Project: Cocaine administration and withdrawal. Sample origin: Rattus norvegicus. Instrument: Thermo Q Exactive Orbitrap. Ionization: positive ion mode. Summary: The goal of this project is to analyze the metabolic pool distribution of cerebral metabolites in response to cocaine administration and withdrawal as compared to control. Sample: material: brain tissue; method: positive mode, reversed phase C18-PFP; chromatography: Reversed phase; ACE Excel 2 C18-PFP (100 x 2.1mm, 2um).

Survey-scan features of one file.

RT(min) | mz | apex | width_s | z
5.89 | 964.5 | 5.6e4 | 3 | -
5.89 | 844.6 | 5.5e4 | 2 | -
5.89 | 884.7 | 4.4e4 | 1 | -
5.89 | 620.5 | 4.4e4 | 2 | -
5.89 | 835.6 | 4.4e4 | 3 | -
5.89 | 905.6 | 3.6e4 | 6 | 1
5.89 | 621.4 | 3.6e4 | 5 | -
5.89 | 627.4 | 3.6e4 | 3 | -
5.89 | 407.2 | 3.4e4 | 3 | -
5.89 | 373.1 | 3.3e4 | 6 | -
5.89 | 701.4 | 3.1e4 | 5 | -
5.89 | 367.3 | 2.9e4 | 3 | -
5.89 | 327.3 | 2.6e4 | 2 | -
5.90 | 371.1 | 1.0e5 | 3 | 1
5.90 | 977.0 | 3.2e4 | 3 | -
5.90 | 723.6 | 3.1e4 | 2 | -
5.90 | 909.1 | 3.1e4 | 4 | -
5.90 | 697.6 | 2.7e4 | 4 | -
5.91 | 750.7 | 5.9e4 | 1 | 1
5.91 | 387.3 | 4.9e4 | 4 | -
5.91 | 783.8 | 4.3e4 | 8 | -
5.91 | 763.5 | 3.5e4 | 5 | 1
5.91 | 663.5 | 3.1e4 | 2 | -
5.91 | 769.8 | 2.9e4 | 5 | -
5.93 | 96.3 | 4.9e4 | 4 | -
5.93 | 268.7 | 4.5e4 | 11 | -
5.93 | 282.6 | 4.5e4 | 9 | -
5.93 | 274.5 | 2.9e4 | 4 | -
5.94 | 101.2 | 8.4e4 | 5 | -
5.94 | 204.3 | 4.3e4 | 5 | -
5.94 | 172.4 | 2.6e4 | 4 | -
5.95 | 96.8 | 1.1e5 | 4 | -
5.95 | 256.8 | 6.1e4 | 4 | -
5.96 | 198.9 | 8.9e4 | 4 | -
5.96 | 288.6 | 4.7e4 | 4 | -
5.96 | 882.5 | 7.8e4 | 3 | -
5.97 | 528.4 | 3.1e4 | 5 | -
5.97 | 612.7 | 2.9e4 | 4 | -
5.98 | 441.5 | 4.2e4 | 4 | -
5.98 | 439.0 | 3.3e4 | 5 | -
5.98 | 439.4 | 2.6e4 | 9 | -
5.99 | 798.9 | 9.3e4 | 3 | -
5.99 | 826.5 | 9.3e4 | 3 | 1
5.99 | 881.8 | 8.9e4 | 3 | -
5.99 | 888.8 | 8.1e4 | 4 | 1
5.99 | 696.2 | 6.4e4 | 4 | -
5.99 | 848.6 | 5.6e4 | 2 | 1
5.99 | 887.9 | 5.3e4 | 3 | -
5.99 | 634.9 | 5.3e4 | 2 | -
5.99 | 907.2 | 4.7e4 | 2 | 1
5.99 | 729.5 | 4.6e4 | 2 | 1
5.99 | 680.5 | 4.4e4 | 3 | -
5.99 | 915.9 | 4.2e4 | 2 | -
5.99 | 967.6 | 4.2e4 | 3 | -
5.99 | 421.7 | 3.8e4 | 3 | -
5.99 | 913.5 | 3.8e4 | 3 | -
5.99 | 710.6 | 3.5e4 | 2 | -
5.99 | 674.4 | 3.2e4 | 4 | -
5.99 | 988.4 | 3.2e4 | 3 | -
5.99 | 530.0 | 3.1e4 | 2 | -
5.99 | 788.6 | 2.8e4 | 2 | -
5.99 | 746.8 | 2.6e4 | 6 | -
5.99 | 883.5 | 1.1e5 | 2 | 1
5.99 | 611.5 | 9.0e4 | 3 | -
5.99 | 891.1 | 8.8e4 | 2 | -
5.99 | 889.2 | 8.1e4 | 3 | 1
5.99 | 830.7 | 7.4e4 | 1 | -
5.99 | 686.8 | 7.3e4 | 3 | -
5.99 | 870.0 | 6.8e4 | 1 | -
5.99 | 825.5 | 6.4e4 | 3 | -
5.99 | 832.0 | 6.2e4 | 2 | -
5.99 | 780.5 | 5.9e4 | 3 | -
5.99 | 440.2 | 4.8e4 | 3 | -
5.99 | 656.8 | 4.6e4 | 3 | -
5.99 | 997.6 | 4.2e4 | 2 | -
5.99 | 922.6 | 4.1e4 | 3 | 1
5.99 | 643.3 | 4.0e4 | 3 | -
5.99 | 702.4 | 3.9e4 | 3 | 1
5.99 | 876.6 | 3.9e4 | 3 | -
5.99 | 839.6 | 3.9e4 | 2 | 1
5.99 | 986.2 | 3.9e4 | 3 | -
5.99 | 793.6 | 3.8e4 | 5 | -
5.99 | 759.3 | 3.6e4 | 4 | -
5.99 | 934.8 | 3.5e4 | 4 | -
5.99 | 956.9 | 3.0e4 | 3 | 1
5.99 | 766.9 | 3.0e4 | 3 | -
5.99 | 494.2 | 3.0e4 | 9 | -
5.99 | 893.9 | 3.0e4 | 2 | 1
5.99 | 423.6 | 3.0e4 | 3 | -
5.99 | 744.1 | 3.0e4 | 3 | -
5.99 | 981.5 | 2.7e4 | 2 | -
5.99 | 794.3 | 2.7e4 | 4 | -
5.99 | 837.9 | 2.7e4 | 3 | -
5.99 | 605.6 | 2.7e4 | 2 | -
5.99 | 512.6 | 2.6e4 | 4 | -
5.99 | 746.2 | 2.6e4 | 4 | -
6.00 | 694.7 | 1.2e5 | 2 | 1
6.00 | 896.3 | 1.2e5 | 3 | -
6.00 | 495.4 | 1.1e5 | 3 | -
6.00 | 686.0 | 9.9e4 | 2 | -
6.00 | 851.7 | 6.7e4 | 3 | 1
6.00 | 971.0 | 6.5e4 | 2 | -
6.00 | 682.1 | 6.5e4 | 4 | 1
6.00 | 510.4 | 6.2e4 | 3 | -
6.00 | 678.5 | 6.1e4 | 3 | 1
6.00 | 496.1 | 5.9e4 | 3 | -
6.00 | 524.3 | 5.8e4 | 3 | -
6.00 | 533.1 | 5.8e4 | 3 | -
6.00 | 887.3 | 5.6e4 | 3 | -
6.00 | 973.4 | 5.5e4 | 2 | -
6.00 | 959.8 | 5.0e4 | 3 | -
6.00 | 534.5 | 4.7e4 | 2 | -
6.00 | 878.5 | 4.7e4 | 2 | -
6.00 | 711.5 | 4.7e4 | 2 | 1
6.00 | 850.4 | 4.4e4 | 9 | -
6.00 | 704.1 | 4.4e4 | 3 | -
6.00 | 635.4 | 4.4e4 | 4 | -
6.00 | 840.4 | 4.3e4 | 4 | -
6.00 | 790.0 | 4.3e4 | 3 | 1
6.00 | 645.1 | 4.2e4 | 2 | -
6.00 | 662.3 | 3.6e4 | 3 | -
6.00 | 928.3 | 3.6e4 | 2 | 1
6.00 | 676.3 | 3.4e4 | 5 | -
6.00 | 721.5 | 3.2e4 | 6 | 1
6.00 | 734.5 | 2.9e4 | 3 | 1
6.00 | 748.7 | 2.9e4 | 4 | -
6.00 | 842.9 | 2.7e4 | 5 | -
6.00 | 468.0 | 2.7e4 | 9 | -
6.00 | 855.2 | 2.7e4 | 3 | -
6.00 | 844.9 | 2.6e4 | 3 | -
6.01 | 428.0 | 1.2e5 | 3 | 1
6.01 | 532.3 | 6.3e4 | 3 | -
6.01 | 535.6 | 6.0e4 | 4 | -
6.01 | 537.3 | 4.8e4 | 2 | 1
6.01 | 629.6 | 3.9e4 | 3 | 1
6.01 | 828.3 | 3.3e4 | 4 | -
6.01 | 485.2 | 3.2e4 | 4 | -
6.01 | 970.4 | 3.0e4 | 2 | -
6.01 | 536.3 | 2.7e4 | 8 | -
6.01 | 633.3 | 2.7e4 | 4 | -
6.01 | 996.4 | 2.6e4 | 3 | -
6.01 | 453.3 | 9.5e4 | 5 | -
6.01 | 101.2 | 9.5e4 | 5 | -
6.01 | 496.6 | 7.5e4 | 3 | -
6.01 | 249.2 | 5.4e4 | 2 | -
6.01 | 530.4 | 3.7e4 | 4 | -
6.01 | 440.7 | 3.7e4 | 2 | -
6.01 | 456.0 | 2.9e4 | 5 | -
6.01 | 578.3 | 2.8e4 | 12 | -
6.01 | 316.0 | 2.7e4 | 6 | -
6.01 | 593.5 | 2.6e4 | 4 | -
6.02 | 174.4 | 1.2e5 | 2 | -
6.02 | 288.5 | 1.1e5 | 4 | -
6.02 | 176.1 | 1.0e5 | 3 | -
6.02 | 334.7 | 6.7e4 | 2 | -
6.02 | 274.2 | 6.3e4 | 4 | -
6.02 | 356.7 | 4.4e4 | 3 | -
6.02 | 354.6 | 4.3e4 | 2 | -
6.02 | 438.4 | 4.2e4 | 4 | -
6.02 | 279.1 | 4.1e4 | 24 | -
6.02 | 315.0 | 4.0e4 | 3 | -
6.02 | 497.0 | 3.9e4 | 5 | -
6.02 | 242.9 | 3.9e4 | 5 | -
6.02 | 260.9 | 3.8e4 | 2 | -
6.02 | 392.9 | 3.6e4 | 4 | -
6.02 | 595.4 | 3.6e4 | 3 | -
6.02 | 273.0 | 3.4e4 | 2 | -
6.02 | 424.3 | 3.4e4 | 3 | -
6.02 | 302.3 | 3.3e4 | 7 | -
6.02 | 391.0 | 3.3e4 | 3 | -
6.02 | 227.1 | 3.1e4 | 3 | -
6.02 | 311.9 | 2.8e4 | 4 | -
6.03 | 288.8 | 7.8e4 | 2 | -
6.03 | 262.9 | 5.8e4 | 2 | -
6.03 | 312.7 | 3.9e4 | 3 | -
6.03 | 271.0 | 3.6e4 | 6 | -
6.03 | 383.0 | 3.1e4 | 4 | -
6.03 | 268.0 | 3.0e4 | 4 | -
6.03 | 564.4 | 2.8e4 | 5 | -
6.03 | 287.1 | 2.8e4 | 4 | -
6.03 | 607.6 | 6.3e4 | 15 | -
6.03 | 314.2 | 5.0e4 | 4 | -
6.03 | 301.2 | 3.7e4 | 5 | -
6.03 | 256.2 | 3.6e4 | 6 | -
6.03 | 388.0 | 3.3e4 | 3 | -
6.03 | 599.6 | 3.3e4 | 5 | -
6.03 | 356.3 | 2.9e4 | 7 | -
6.03 | 318.9 | 2.7e4 | 7 | -
6.03 | 592.3 | 2.6e4 | 6 | -
6.04 | 282.2 | 6.5e4 | 3 | -
6.04 | 412.2 | 3.4e4 | 8 | -
6.05 | 105.0 | 4.0e4 | 4 | -
6.08 | 594.4 | 6.0e4 | 6 | -
6.08 | 811.3 | 3.7e4 | 9 | -
6.08 | 902.4 | 3.4e4 | 6 | -
6.08 | 409.1 | 8.6e4 | 2 | -
6.10 | 376.1 | 5.5e4 | 6 | -
6.10 | 614.2 | 2.8e4 | 9 | -
6.10 | 906.0 | 2.7e4 | 2 | 1
6.11 | 610.3 | 9.3e4 | 15 | -
